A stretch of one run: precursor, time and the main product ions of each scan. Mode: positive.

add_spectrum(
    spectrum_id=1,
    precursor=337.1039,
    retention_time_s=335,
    mz=[337.1023, 335.2166, 332.2188, 331.2152, 328.2818, 312.0764, 251.0754, 238.1393, 215.0245, 202.1164, 189.1229, 187.1096, 175.1534, 163.0347, 160.9958, 159.1003, 151.0792, 134.9982, 133.0716, 120.0898, 111.0871, 108.0461],
    intensity=[1000, 538, 26, 38, 24, 28, 24, 23, 46, 29, 25, 23, 22, 24, 23, 25, 23, 32, 24, 30, 28, 22]
)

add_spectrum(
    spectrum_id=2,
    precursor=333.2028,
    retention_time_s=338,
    mz=[333.2021, 331.1845, 299.1393, 292.1259, 281.1437, 229.1656, 225.0431, 214.1034, 209.1001, 207.1012, 202.1107, 185.1261, 182.1147, 179.1054, 150.0665, 149.1307, 149.0602, 133.1077, 121.0330, 113.0615, 105.0334, 95.0936],
    intensity=[1000, 96, 31, 31, 31, 36, 57, 38, 30, 31, 83, 30, 41, 55, 37, 31, 154, 37, 31, 32, 33, 29]
)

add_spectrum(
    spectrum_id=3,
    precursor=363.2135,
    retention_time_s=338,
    mz=[363.2132, 340.1243, 333.1568, 331.1877, 316.1895, 267.1591, 259.0800, 250.0312, 249.0562, 245.0973, 227.1409, 218.1102, 217.1111, 215.0163, 165.1262, 164.1176, 160.0797, 154.0548, 121.1061, 102.0412, 95.0905],
    intensity=[1000, 59, 61, 63, 57, 56, 61, 59, 65, 119, 55, 153, 68, 64, 55, 69, 110, 70, 68, 97, 88]
)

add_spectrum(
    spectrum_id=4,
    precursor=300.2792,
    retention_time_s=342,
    mz=[298.3130, 297.1037, 283.2805, 282.2800, 280.2646, 264.2680, 253.2717, 252.2671, 235.1678, 229.0981, 211.2040, 211.1547, 209.1516, 207.0576, 202.1051, 168.1746, 149.0630, 140.1475, 135.1158, 135.0138, 109.1052, 98.1119],
    intensity=[170, 87, 144, 1000, 61, 318, 58, 249, 69, 40, 42, 70, 102, 34, 62, 45, 50, 355, 44, 43, 36, 40]
)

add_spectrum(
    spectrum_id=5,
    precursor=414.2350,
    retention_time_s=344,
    mz=[414.2349, 397.2259, 396.2250, 386.1981, 366.1214, 355.1744, 353.1660, 349.1647, 333.7278, 333.1898, 330.1780, 329.1703, 202.1051, 201.1627, 184.0730, 175.0384, 147.0551, 144.1063, 143.0918, 119.0910, 111.0559, 106.0771],
    intensity=[1000, 39, 295, 14, 14, 32, 28, 40, 17, 17, 17, 82, 14, 17, 27, 18, 15, 19, 13, 25, 26, 13]
)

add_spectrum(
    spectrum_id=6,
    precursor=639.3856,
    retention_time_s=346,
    mz=[334.2064, 333.2023, 332.1920, 331.1879],
    intensity=[28, 154, 199, 1000]
)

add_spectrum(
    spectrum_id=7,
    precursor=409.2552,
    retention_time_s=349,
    mz=[409.2554, 367.1830, 349.2932, 343.1800, 322.1677, 321.1675, 282.1342, 281.1361, 280.1609, 257.1063, 197.0871, 192.1776, 190.9659, 184.0759, 183.1183, 177.1283, 169.0435, 156.0339, 138.0934, 109.0346, 107.0855, 96.0948],
    intensity=[96, 67, 61, 76, 280, 1000, 96, 568, 64, 76, 78, 100, 59, 127, 65, 55, 55, 141, 57, 74, 60, 60]
)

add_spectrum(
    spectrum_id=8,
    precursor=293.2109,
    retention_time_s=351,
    mz=[293.2095, 275.2004, 249.1901, 233.1526, 202.1103, 179.1474, 177.1309, 165.1272, 164.1245, 157.1050, 151.1148, 147.1205, 145.1036, 145.0506, 143.0890, 133.1063, 131.0878, 129.0797, 122.1101, 111.0826, 107.0914, 97.1107],
    intensity=[1000, 86, 83, 68, 119, 106, 82, 89, 106, 63, 98, 72, 55, 67, 101, 167, 69, 75, 58, 57, 147, 56]
)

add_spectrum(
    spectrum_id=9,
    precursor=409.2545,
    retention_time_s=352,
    mz=[375.2111, 369.1963, 367.1905, 351.1806, 282.1414, 281.1357, 281.1073, 275.0232, 247.0949, 234.0976, 231.1455, 229.1010, 225.1247, 197.1269, 195.1164, 169.0461, 163.1487, 149.0985, 145.0658, 145.0249, 121.0336, 103.0485],
    intensity=[75, 175, 86, 88, 81, 1000, 160, 96, 89, 105, 66, 65, 104, 96, 125, 259, 64, 65, 76, 67, 66, 103]
)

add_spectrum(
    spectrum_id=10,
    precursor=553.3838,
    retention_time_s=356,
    mz=[395.2886, 394.2864, 382.2759, 381.2728, 327.2581, 325.2111, 309.2888, 307.2717, 268.1917, 255.1699, 224.2020, 223.1889, 222.1864, 194.1158, 184.0759, 169.1821, 168.1771, 167.1287, 166.1219, 154.1231, 142.1250, 142.0920],
    intensity=[56, 75, 226, 1000, 102, 196, 137, 207, 96, 80, 134, 99, 495, 116, 118, 73, 311, 71, 58, 58, 65, 72]
)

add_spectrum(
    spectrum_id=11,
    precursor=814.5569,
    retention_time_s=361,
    mz=[520.3239, 519.3238, 518.3200, 461.2543, 460.2506, 459.2461, 313.2732, 146.9838, 104.1122],
    intensity=[50, 268, 1000, 45, 235, 978, 22, 36, 324]
)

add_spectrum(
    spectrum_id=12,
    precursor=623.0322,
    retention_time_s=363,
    mz=[623.0316, 558.0164, 541.0084, 540.0057, 478.9823, 477.9897, 475.9926, 457.9840, 455.9865, 415.9717, 413.9777, 395.9642, 393.9706, 373.9633, 353.9535, 351.9598, 331.9543, 290.9276, 289.9431],
    intensity=[1000, 320, 109, 963, 44, 324, 220, 60, 157, 131, 113, 39, 177, 45, 42, 73, 109, 39, 54]
)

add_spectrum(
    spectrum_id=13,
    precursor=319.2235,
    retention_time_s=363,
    mz=[319.2206, 317.1795, 302.2087, 301.2164, 275.2204, 271.2083, 243.1809, 233.0763, 230.1311, 222.1167, 202.1086, 201.0930, 193.0569, 179.9937, 171.1137, 166.0198, 150.0686, 145.1063, 136.0806, 123.1201, 102.0973, 100.9932],
    intensity=[1000, 120, 60, 136, 63, 52, 57, 95, 65, 77, 55, 73, 55, 61, 55, 73, 70, 63, 56, 72, 73, 106]
)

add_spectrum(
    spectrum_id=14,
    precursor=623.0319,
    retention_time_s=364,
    mz=[623.0319, 558.0175, 541.0076, 540.0051, 478.9890, 477.9888, 475.9931, 457.9820, 455.9862, 415.9716, 413.9761, 393.9709, 373.9655, 353.9546, 351.9630, 333.9513, 331.9537, 311.9473, 291.9367, 289.9438],
    intensity=[1000, 275, 105, 947, 46, 374, 203, 67, 184, 131, 145, 178, 38, 43, 50, 35, 114, 41, 37, 58]
)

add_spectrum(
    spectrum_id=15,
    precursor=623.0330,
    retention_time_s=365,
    mz=[623.0323, 559.0169, 558.0155, 541.0087, 540.0060, 477.9882, 475.9938, 457.9828, 455.9865, 415.9720, 413.9760, 393.9703, 353.9557, 351.9583, 333.9482, 331.9533, 291.9393, 290.9281, 289.9430, 192.0654],
    intensity=[966, 41, 303, 131, 1000, 376, 216, 46, 173, 136, 137, 213, 42, 72, 39, 110, 37, 41, 56, 53]
)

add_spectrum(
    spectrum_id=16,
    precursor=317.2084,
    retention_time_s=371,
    mz=[317.2063, 315.2273, 315.1907, 301.2144, 300.2818, 262.2120, 261.1265, 250.0797, 249.0859, 247.0861, 241.2681, 206.0854, 201.1291, 197.0704, 173.0990, 157.1039, 135.1210, 133.0620, 131.0889, 121.1045, 121.0723, 96.0966],
    intensity=[1000, 45, 113, 50, 46, 47, 42, 57, 57, 131, 41, 55, 50, 47, 41, 44, 66, 50, 53, 65, 45, 59]
)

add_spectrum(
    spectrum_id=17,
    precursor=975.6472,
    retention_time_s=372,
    mz=[517.2822, 407.1712, 395.1715, 387.2003, 371.2056, 370.1962, 369.1939, 352.1873, 351.1834, 339.1871, 333.1728, 287.1199, 269.1056, 261.0957, 260.0912, 259.0853, 248.0891, 247.0858, 241.0731, 231.0933, 229.0761, 211.0662],
    intensity=[79, 72, 95, 54, 37, 88, 564, 188, 1000, 36, 183, 107, 59, 37, 56, 498, 51, 630, 146, 44, 147, 44]
)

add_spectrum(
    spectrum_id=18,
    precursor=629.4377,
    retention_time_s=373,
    mz=[351.1847, 335.2206, 319.2154, 318.2117, 317.2085, 247.1295, 207.0995],
    intensity=[29, 33, 22, 178, 1000, 37, 107]
)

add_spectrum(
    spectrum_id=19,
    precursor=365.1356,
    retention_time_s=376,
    mz=[365.1342, 363.2131, 350.3497, 331.1891, 244.0955, 243.1068, 237.1176, 234.1116, 217.0094, 210.0593, 191.0689, 188.1264, 184.0816, 165.0528, 138.0946, 121.0323, 111.0461, 109.0361, 101.0322, 99.0500],
    intensity=[1000, 118, 57, 53, 90, 107, 52, 96, 53, 73, 46, 65, 75, 49, 51, 67, 66, 63, 58, 62]
)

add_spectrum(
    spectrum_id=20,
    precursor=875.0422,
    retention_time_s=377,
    mz=[839.5463, 726.4316, 725.4181, 711.4004, 625.3656, 613.4083, 612.4074, 608.3800, 523.3226, 513.3092, 512.3096, 509.3071, 498.2930, 414.2469, 413.2374, 412.2544, 382.2483, 381.2477, 300.1560, 296.1962, 282.1457, 184.0749],
    intensity=[186, 138, 192, 120, 135, 123, 342, 174, 119, 253, 684, 138, 258, 113, 593, 100, 100, 220, 342, 224, 119, 1000]
)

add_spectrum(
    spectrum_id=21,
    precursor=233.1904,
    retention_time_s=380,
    mz=[164.1182, 163.1139, 136.0848, 135.0842, 133.0725, 121.0684, 108.0547, 107.0539],
    intensity=[44, 264, 39, 429, 36, 41, 75, 1000]
)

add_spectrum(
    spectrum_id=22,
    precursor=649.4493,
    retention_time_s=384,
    mz=[649.4504, 647.4427, 647.3995, 469.3255, 369.2056, 353.1949, 351.1870, 338.2410, 338.2106, 337.2341, 337.1810, 335.2094, 257.1086, 236.1359, 235.1334, 211.0652, 207.0994, 206.1311, 184.0746, 165.0888, 157.0878, 149.0944],
    intensity=[1000, 8, 13, 10, 9, 8, 14, 12, 8, 72, 8, 8, 10, 23, 216, 9, 21, 13, 57, 12, 8, 15]
)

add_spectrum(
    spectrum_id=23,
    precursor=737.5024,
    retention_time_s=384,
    mz=[737.5025, 735.4045, 480.3801, 476.3853, 449.1178, 442.3266, 426.2704, 423.2768, 399.3056, 381.3147, 381.2040, 370.2974, 268.1832, 257.1549, 207.1322, 187.0821, 186.0789, 184.0775, 173.0692, 168.0694, 167.1107, 97.1056],
    intensity=[1000, 11, 11, 13, 14, 13, 11, 12, 12, 13, 18, 12, 11, 12, 13, 11, 17, 29, 12, 16, 15, 11]
)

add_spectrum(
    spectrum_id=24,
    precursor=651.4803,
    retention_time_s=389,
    mz=[649.4586, 371.2068, 357.2001, 355.1949, 354.2044, 353.1970, 341.2044, 338.2400, 337.2338, 335.1870, 319.2238, 271.1216, 208.1040, 207.1008, 195.1373, 184.0751, 177.1271],
    intensity=[29, 29, 22, 38, 76, 308, 142, 64, 359, 82, 78, 49, 156, 1000, 21, 48, 59]
)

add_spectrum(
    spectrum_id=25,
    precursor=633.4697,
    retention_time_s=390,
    mz=[353.1983, 341.2043, 337.2344, 335.1913, 321.2309, 320.2273, 319.2236, 207.1001],
    intensity=[51, 90, 62, 24, 23, 215, 1000, 201]
)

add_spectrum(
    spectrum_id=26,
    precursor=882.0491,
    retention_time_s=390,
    mz=[840.5464, 839.5382, 740.4405, 739.4363, 725.4188, 626.4285, 613.4094, 612.4099, 609.3776, 608.3750, 523.3212, 513.3124, 512.3075, 509.3081, 498.2935, 414.2422, 413.2377, 412.2574, 381.2469, 300.1552, 296.1948, 184.0743],
    intensity=[131, 182, 169, 302, 171, 144, 157, 453, 115, 261, 195, 398, 1000, 135, 329, 190, 790, 191, 283, 460, 207, 268]
)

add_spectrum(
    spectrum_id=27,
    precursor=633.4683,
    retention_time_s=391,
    mz=[440.2496, 384.2209, 355.2023, 354.2033, 353.1994, 341.2060, 339.1989, 337.2359, 335.1873, 321.2316, 320.2263, 319.2233, 299.1727, 282.1810, 270.1454, 242.1525, 214.1169, 208.1023, 207.1008, 199.1120, 197.1290, 169.1367],
    intensity=[57, 35, 85, 35, 188, 183, 36, 74, 91, 28, 187, 1000, 70, 142, 167, 45, 37, 37, 212, 140, 90, 50]
)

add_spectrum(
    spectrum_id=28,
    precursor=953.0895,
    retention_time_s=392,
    mz=[938.5293, 852.5019, 851.5050, 770.5058, 769.5002, 768.4993, 740.4251, 739.4166, 738.4183, 654.3633, 653.3665, 568.3142, 523.3240, 441.2502, 440.2502, 399.2560, 395.2646, 374.2398, 355.1960, 341.1989, 282.1812, 270.1512],
    intensity=[39, 51, 81, 114, 394, 1000, 37, 114, 371, 55, 215, 65, 45, 103, 310, 49, 77, 81, 174, 32, 68, 32]
)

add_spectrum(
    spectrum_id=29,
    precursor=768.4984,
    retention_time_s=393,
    mz=[651.3838, 540.3581, 523.3179, 412.2855, 396.2611, 395.2598, 393.2120, 374.2384, 367.2664, 357.2283, 356.2280, 320.2238, 319.2221, 283.1797, 282.1793, 275.2007, 257.1224, 246.1910, 197.1297, 184.0772, 170.1429, 169.1350],
    intensity=[65, 68, 93, 90, 72, 185, 68, 117, 127, 68, 96, 169, 791, 213, 1000, 66, 136, 79, 356, 160, 86, 128]
)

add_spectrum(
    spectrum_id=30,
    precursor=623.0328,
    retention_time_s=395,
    mz=[623.0317, 559.0180, 558.0164, 541.0092, 540.0059, 478.9820, 477.9876, 475.9921, 457.9815, 455.9876, 415.9726, 413.9758, 395.9635, 393.9711, 373.9625, 353.9537, 351.9587, 331.9533, 291.9387, 289.9420, 287.9479, 269.9380],
    intensity=[960, 53, 380, 118, 1000, 46, 394, 241, 59, 204, 144, 138, 46, 223, 45, 63, 104, 145, 44, 78, 49, 46]
)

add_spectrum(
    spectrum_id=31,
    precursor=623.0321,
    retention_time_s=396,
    mz=[623.0321, 558.0160, 541.0094, 540.0054, 478.9844, 477.9881, 475.9931, 457.9827, 455.9855, 415.9712, 413.9764, 395.9635, 393.9699, 373.9637, 353.9552, 351.9591, 331.9534, 329.9586, 290.9274, 289.9432, 287.9482, 269.9377],
    intensity=[895, 335, 113, 1000, 43, 396, 229, 64, 226, 124, 126, 40, 223, 42, 56, 97, 132, 48, 48, 73, 58, 47]
)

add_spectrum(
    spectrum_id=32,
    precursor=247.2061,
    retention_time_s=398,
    mz=[164.1197, 163.1144, 149.0976, 148.0892, 136.0860, 135.0833, 133.0697, 124.0915, 121.0698, 108.0570, 107.0541],
    intensity=[31, 261, 30, 47, 65, 410, 23, 66, 52, 41, 1000]
)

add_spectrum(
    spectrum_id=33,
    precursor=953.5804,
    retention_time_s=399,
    mz=[938.5273, 852.5072, 851.5137, 771.4846, 770.4884, 769.4844, 740.4296, 739.4175, 738.4171, 654.3636, 653.3616, 652.3647, 568.3089, 524.3063, 484.3149, 441.2539, 440.2490, 395.2649, 356.2034, 355.1981, 282.1801, 270.1444],
    intensity=[52, 73, 84, 111, 434, 1000, 47, 207, 405, 139, 336, 94, 68, 92, 49, 105, 544, 108, 67, 257, 140, 110]
)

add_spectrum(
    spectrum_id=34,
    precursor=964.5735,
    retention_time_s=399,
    mz=[853.4948, 851.4904, 793.4629, 792.4666, 791.4680, 771.4881, 770.4842, 769.4864, 739.4203, 738.4098, 654.3646, 653.3610, 522.3005, 442.2607, 441.2519, 440.2500, 395.2659, 375.2285, 356.2024, 355.1985, 282.1782, 270.1466],
    intensity=[68, 131, 160, 414, 1000, 87, 225, 214, 191, 358, 112, 351, 59, 73, 151, 450, 65, 80, 137, 399, 90, 109]
)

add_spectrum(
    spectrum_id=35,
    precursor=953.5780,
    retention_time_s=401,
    mz=[851.5058, 771.4780, 770.4832, 769.4844, 739.4195, 738.4199, 697.4205, 654.3688, 653.3620, 652.3722, 568.2905, 513.2800, 497.2790, 484.3060, 467.3051, 441.2498, 440.2511, 395.2668, 375.2272, 355.1990, 282.1776, 270.1516],
    intensity=[151, 147, 548, 1000, 152, 251, 81, 133, 258, 78, 94, 69, 161, 59, 93, 102, 411, 139, 80, 231, 176, 84]
)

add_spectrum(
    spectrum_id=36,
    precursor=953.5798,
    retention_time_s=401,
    mz=[938.5341, 851.5007, 771.4879, 770.4830, 769.4810, 739.4175, 738.4130, 654.3635, 653.3627, 652.3690, 568.3031, 523.3276, 497.2903, 441.2507, 440.2477, 399.2584, 395.2639, 375.2219, 356.2012, 355.1960, 282.1776, 270.1435],
    intensity=[48, 101, 102, 425, 1000, 135, 305, 116, 231, 75, 73, 74, 53, 144, 410, 48, 108, 47, 72, 254, 95, 83]
)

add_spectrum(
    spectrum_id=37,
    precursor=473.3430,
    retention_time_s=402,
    mz=[473.3442, 455.3071, 317.1807, 305.1245, 303.2406, 280.1595, 251.1323, 246.1750, 219.0482, 216.1895, 215.1022, 207.1004, 204.1359, 197.1293, 189.1653, 186.1375, 184.1355, 184.0726, 174.0754, 163.1492, 149.0608, 123.0892],
    intensity=[1000, 49, 48, 81, 51, 48, 50, 46, 47, 54, 47, 49, 60, 66, 97, 57, 52, 65, 48, 86, 71, 65]
)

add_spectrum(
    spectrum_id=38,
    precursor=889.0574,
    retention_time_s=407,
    mz=[854.5660, 853.5430, 740.4362, 739.4417, 725.4200, 622.3936, 622.0333, 613.4120, 612.4097, 537.3374, 513.3132, 512.3041, 509.3056, 452.2901, 426.2722, 414.2390, 413.2414, 381.2485, 327.2061, 300.1539, 296.1967, 270.3150],
    intensity=[127, 110, 158, 246, 110, 151, 276, 102, 405, 127, 257, 1000, 183, 94, 96, 128, 422, 174, 96, 190, 205, 227]
)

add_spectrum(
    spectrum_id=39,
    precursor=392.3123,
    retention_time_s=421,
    mz=[373.2879, 321.2207, 303.2074, 289.1930, 263.1869, 262.1781, 261.1580, 256.2163, 251.1847, 248.1538, 247.1475, 239.1401, 235.1464, 227.1471, 222.1317, 221.1362, 210.1361, 209.1325, 197.1253, 195.1201, 129.0791, 95.0857],
    intensity=[60, 70, 76, 40, 200, 1000, 55, 55, 64, 47, 48, 108, 47, 142, 45, 73, 40, 75, 40, 41, 52, 45]
)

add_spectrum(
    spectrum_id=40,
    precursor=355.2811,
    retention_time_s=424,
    mz=[355.2818, 353.3641, 338.3738, 336.3607, 335.1921, 298.3582, 297.3366, 296.3273, 283.3193, 282.3160, 223.0771, 208.2195, 189.1599, 189.1265, 173.0774, 149.0596, 138.0578, 131.0923, 129.0768, 125.0694, 99.0687, 95.0818],
    intensity=[1000, 16, 34, 135, 16, 16, 29, 95, 22, 29, 20, 23, 19, 19, 17, 18, 19, 31, 18, 20, 18, 29]
)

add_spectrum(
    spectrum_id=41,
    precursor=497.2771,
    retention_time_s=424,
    mz=[497.2766, 495.5654, 495.3406, 494.5657, 482.2242, 443.2135, 442.2200, 441.2135, 385.1519, 303.1848, 293.1439, 291.1172, 253.0541, 235.0449, 219.0543, 213.0311, 201.1702, 184.0739, 115.0573, 108.1039, 104.1098, 97.1114],
    intensity=[1000, 97, 42, 158, 40, 52, 84, 285, 115, 49, 40, 39, 46, 40, 41, 54, 49, 142, 39, 48, 99, 50]
)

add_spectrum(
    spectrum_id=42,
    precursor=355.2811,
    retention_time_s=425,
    mz=[355.2819, 339.3801, 338.3772, 336.3599, 297.3344, 296.3310, 282.3215, 191.1475, 117.0750, 100.1169],
    intensity=[82, 219, 1000, 34, 114, 473, 43, 20, 22, 70]
)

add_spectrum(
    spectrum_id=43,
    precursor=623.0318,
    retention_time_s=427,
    mz=[623.0336, 558.0182, 541.0091, 540.0059, 478.9914, 477.9899, 475.9935, 457.9843, 455.9879, 415.9732, 413.9762, 395.9659, 393.9706, 373.9633, 353.9529, 351.9600, 333.9509, 331.9529, 329.9579, 289.9430, 287.9479, 269.9389],
    intensity=[902, 315, 108, 1000, 50, 393, 222, 65, 198, 158, 142, 47, 228, 45, 57, 76, 57, 118, 56, 73, 43, 42]
)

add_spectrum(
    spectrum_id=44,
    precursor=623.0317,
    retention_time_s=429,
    mz=[623.0316, 558.0161, 541.0068, 540.0062, 478.9848, 477.9886, 475.9935, 457.9844, 455.9866, 415.9729, 413.9760, 393.9689, 391.9749, 373.9662, 353.9525, 351.9596, 331.9539, 291.9408, 290.9278, 289.9431, 287.9488, 269.9380],
    intensity=[964, 356, 128, 1000, 44, 392, 271, 61, 237, 135, 174, 208, 45, 56, 58, 94, 156, 43, 49, 77, 46, 55]
)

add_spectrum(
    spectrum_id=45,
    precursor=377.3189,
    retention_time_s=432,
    mz=[377.3201, 253.1993, 252.1807, 251.1796, 237.1649, 211.1492, 197.1346, 183.1203, 171.1198, 160.1221, 159.1201, 158.1078, 157.1042, 155.0911, 149.1341, 142.0804, 131.0919, 129.0745, 121.1061, 109.1070, 107.0883, 95.0921],
    intensity=[508, 58, 35, 44, 38, 39, 69, 28, 88, 59, 486, 97, 1000, 49, 116, 108, 28, 26, 35, 30, 54, 39]
)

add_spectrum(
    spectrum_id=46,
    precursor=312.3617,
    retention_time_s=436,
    mz=[312.3616, 310.3454, 310.3033, 296.2956, 271.0965, 267.8245, 266.2773, 252.1238, 251.1181, 238.1978, 237.0983, 230.1370, 230.1186, 214.1245, 212.0938, 204.0244, 202.1158, 149.1365, 148.0938, 135.0502, 121.0649],
    intensity=[1000, 107, 29, 32, 33, 29, 38, 50, 127, 32, 46, 80, 39, 46, 41, 31, 29, 29, 30, 56, 30]
)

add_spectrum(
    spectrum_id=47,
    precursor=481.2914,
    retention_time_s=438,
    mz=[481.2907, 373.2327, 356.2271, 355.2234],
    intensity=[1000, 24, 175, 657]
)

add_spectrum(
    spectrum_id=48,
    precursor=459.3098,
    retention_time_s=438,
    mz=[316.2341, 315.2305, 245.1545, 231.1373, 227.1432, 219.2115, 215.1433, 199.1467, 191.1077, 185.1300, 173.0995, 163.1514, 150.1383, 149.1355, 147.1205, 145.1042, 135.1205, 121.1059, 109.0675, 107.0907, 105.0751, 95.0923],
    intensity=[130, 1000, 364, 123, 116, 326, 75, 136, 451, 108, 180, 185, 113, 922, 194, 114, 146, 126, 79, 194, 74, 118]
)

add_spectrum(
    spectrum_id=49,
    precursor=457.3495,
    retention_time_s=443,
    mz=[457.3484, 455.3466, 455.2796, 421.3283, 337.2037, 315.2318, 231.1412, 205.1227, 203.1487, 199.1477, 191.1071, 189.1298, 189.0905, 165.0921, 164.0801, 163.1162, 161.1313, 156.1440, 149.1013, 135.1198, 125.1359, 121.1034],
    intensity=[1000, 75, 55, 57, 43, 83, 70, 81, 47, 61, 182, 62, 45, 208, 59, 56, 43, 41, 62, 49, 66, 78]
)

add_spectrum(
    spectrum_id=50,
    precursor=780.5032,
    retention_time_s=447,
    mz=[639.4833, 573.4744, 572.4744, 571.4686, 495.3738, 494.3939, 493.3874, 480.3769, 479.3731, 467.3727, 314.2793, 313.2740, 282.2784, 275.1980, 255.1627, 239.2369, 184.0759, 171.1214, 153.1278, 147.1205, 135.1209, 109.1054],
    intensity=[132, 123, 202, 454, 143, 217, 209, 249, 565, 299, 142, 1000, 239, 118, 115, 243, 438, 118, 142, 116, 134, 176]
)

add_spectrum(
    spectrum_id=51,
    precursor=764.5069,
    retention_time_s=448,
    mz=[572.4714, 571.4709, 494.3952, 493.3864, 480.3803, 479.3717, 477.3835, 468.3690, 467.3691, 315.2345, 313.2719, 282.2796, 241.1483, 239.2382, 224.1686, 185.0800, 184.0760, 181.1266, 161.1352, 145.1051, 135.1200, 121.1054],
    intensity=[173, 368, 116, 296, 209, 722, 116, 124, 179, 96, 277, 139, 111, 199, 107, 164, 1000, 127, 95, 92, 109, 192]
)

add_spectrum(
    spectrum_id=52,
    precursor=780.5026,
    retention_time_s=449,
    mz=[778.5502, 721.4852, 571.4720, 493.3822, 489.3989, 481.3404, 479.3726, 467.3660, 314.2740, 313.2770, 282.2810, 275.2027, 241.1933, 184.0754, 173.1320, 153.1306, 149.1025, 146.9857, 125.0054, 120.9783, 119.0902, 105.0700],
    intensity=[55, 49, 79, 65, 47, 70, 116, 102, 68, 171, 53, 47, 68, 1000, 59, 46, 45, 80, 70, 48, 58, 57]
)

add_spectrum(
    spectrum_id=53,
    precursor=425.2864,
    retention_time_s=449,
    mz=[425.2866, 338.3824, 299.1777, 279.2040, 267.1744, 265.1543, 254.2177, 253.1590, 249.1613, 239.1415, 238.1343, 207.1210, 202.1060, 199.1147, 191.1047, 189.0879, 185.0980, 175.1125, 173.1349, 159.1171, 151.1501, 151.1199],
    intensity=[1000, 38, 39, 61, 35, 51, 38, 35, 67, 52, 76, 44, 51, 62, 48, 40, 44, 57, 40, 61, 47, 41]
)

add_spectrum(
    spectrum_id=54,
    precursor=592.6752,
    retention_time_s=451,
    mz=[592.6734, 590.6617, 590.3643, 576.6230, 533.2457, 532.2360, 531.2383, 530.3575, 473.2275, 472.2204, 419.2215, 284.3296, 280.1548, 264.2606, 262.1433, 234.1543, 223.0962, 207.1320, 165.0930, 145.1074, 123.0806, 105.0758],
    intensity=[1000, 36, 25, 12, 18, 12, 19, 10, 11, 8, 10, 8, 8, 8, 12, 10, 10, 8, 23, 13, 8, 10]
)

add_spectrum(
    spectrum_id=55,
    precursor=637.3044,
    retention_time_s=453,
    mz=[637.3053, 583.2442, 582.2452, 581.2407, 527.1868, 526.1815, 525.1793, 470.1196, 469.1158, 394.0872, 393.0862, 338.0267, 337.0225, 295.1108, 239.0468, 227.0463, 189.1640, 147.1194],
    intensity=[184, 59, 292, 1000, 24, 138, 496, 28, 117, 64, 516, 56, 462, 27, 104, 26, 22, 130]
)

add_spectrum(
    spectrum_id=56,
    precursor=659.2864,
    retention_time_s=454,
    mz=[659.2852, 657.4180, 531.2935, 347.1879, 331.1850, 300.0620, 293.0991, 277.2127, 267.1190, 248.1060, 247.1233, 235.0963, 225.1154, 223.0930, 221.1178, 221.0763, 219.1861, 193.0835, 159.1288, 150.0443, 121.0294, 99.0874],
    intensity=[1000, 46, 48, 110, 50, 41, 50, 48, 61, 53, 47, 170, 51, 76, 66, 47, 42, 78, 63, 47, 45, 53]
)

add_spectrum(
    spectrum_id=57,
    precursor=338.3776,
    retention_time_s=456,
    mz=[338.3769, 336.3607, 336.1907, 320.3161, 284.3314, 279.0966, 242.9217, 224.1312, 166.0261, 165.0507, 162.1437, 149.1399, 147.1036, 137.0946, 136.0972, 95.0934],
    intensity=[1000, 31, 18, 15, 24, 16, 18, 15, 19, 19, 15, 16, 20, 15, 15, 15]
)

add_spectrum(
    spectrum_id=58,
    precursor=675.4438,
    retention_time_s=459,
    mz=[616.3884, 447.3051, 364.2228, 363.2141, 361.1980, 348.1804, 347.1764, 335.2196, 331.1933, 318.2160, 252.1265, 251.1285, 251.0901, 249.1106, 248.1370, 247.1307, 247.0955, 219.0994, 207.1006, 205.1197, 189.1233, 184.0766],
    intensity=[58, 72, 83, 418, 63, 56, 62, 74, 49, 78, 130, 598, 201, 288, 135, 1000, 93, 684, 424, 58, 56, 64]
)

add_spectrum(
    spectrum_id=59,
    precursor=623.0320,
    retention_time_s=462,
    mz=[623.0332, 559.0188, 558.0159, 541.0096, 540.0054, 478.9927, 477.9886, 475.9943, 457.9819, 455.9867, 415.9737, 413.9775, 393.9706, 353.9526, 351.9597, 331.9532, 290.9266, 289.9424],
    intensity=[1000, 40, 299, 107, 970, 42, 359, 200, 55, 190, 124, 130, 181, 40, 57, 87, 38, 68]
)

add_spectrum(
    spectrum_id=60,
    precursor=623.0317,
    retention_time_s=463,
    mz=[623.0333, 558.0169, 541.0112, 540.0057, 478.9943, 477.9882, 475.9937, 457.9834, 455.9869, 415.9723, 413.9749, 393.9689, 391.9747, 373.9619, 353.9559, 351.9576, 333.9460, 331.9526, 290.9290, 289.9451, 287.9471, 269.9371],
    intensity=[995, 371, 105, 1000, 45, 363, 220, 58, 207, 155, 143, 218, 37, 45, 51, 99, 38, 115, 45, 81, 55, 40]
)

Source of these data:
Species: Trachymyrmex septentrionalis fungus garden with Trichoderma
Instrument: impact
Sample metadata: extract: dichloromethane-methanol 2:1; treatment: Trichoderma sp. JKS1879; material: fungus garden
Data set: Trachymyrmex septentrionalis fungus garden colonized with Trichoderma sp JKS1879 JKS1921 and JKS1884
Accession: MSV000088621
